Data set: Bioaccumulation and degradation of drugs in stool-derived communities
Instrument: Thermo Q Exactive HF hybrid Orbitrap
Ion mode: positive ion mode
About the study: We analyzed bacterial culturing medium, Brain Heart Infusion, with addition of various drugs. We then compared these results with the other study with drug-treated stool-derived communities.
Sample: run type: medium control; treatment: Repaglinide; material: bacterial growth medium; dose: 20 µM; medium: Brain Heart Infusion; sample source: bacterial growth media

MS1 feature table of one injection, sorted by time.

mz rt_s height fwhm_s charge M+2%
239.1278 50 4.1e5 11 - -
307.9787 50 3.1e5 7 - -
197.1109 51 2.1e6 6 - -
172.0969 51 1.3e6 9 - -
187.1078 51 5.4e5 6 - -
360.0187 51 3.2e5 5 - -
115.0868 52 1.5e6 5 - -
477.2434 52 1.3e6 3 1 -
152.0707 52 1.2e6 12 - -
398.0219 52 8.9e5 6 - -
326.0434 52 8.5e5 5 - -
266.0903 52 8.0e5 4 - -
337.1395 52 6.6e5 5 - -
110.5221 52 4.0e5 8 - -
525.2238 52 3.8e5 4 - -
219.1746 52 3.2e5 7 - -
99.0556 52 3.6e6 5 - -
344.2182 52 3.0e6 10 - -
323.0802 52 1.8e6 6 - -
252.1497 52 1.6e6 6 1 59
285.0168 52 1.4e6 4 - -
268.1657 52 1.3e6 7 1 -
105.0702 52 8.3e5 7 - -
509.1812 52 8.1e5 5 1 -
280.0375 52 6.0e5 4 - -
239.1027 52 4.9e5 5 - -
305.1133 52 4.9e5 8 - -
237.1346 52 4.2e5 6 - -
288.1920 52 4.0e5 7 - -
467.2867 52 3.8e5 10 - -
520.2402 52 3.3e5 4 - -
193.0973 52 3.3e5 6 - -
360.0675 52 3.2e5 5 - -
78.8251 52 3.1e5 11 - -
116.1436 52 1.6e6 17 - -
245.0950 52 1.2e6 3 - -
328.0592 52 1.0e6 7 - -
74.5233 52 1.0e6 7 - -
177.1387 52 8.6e5 9 - -
74.5247 52 6.9e5 7 - -
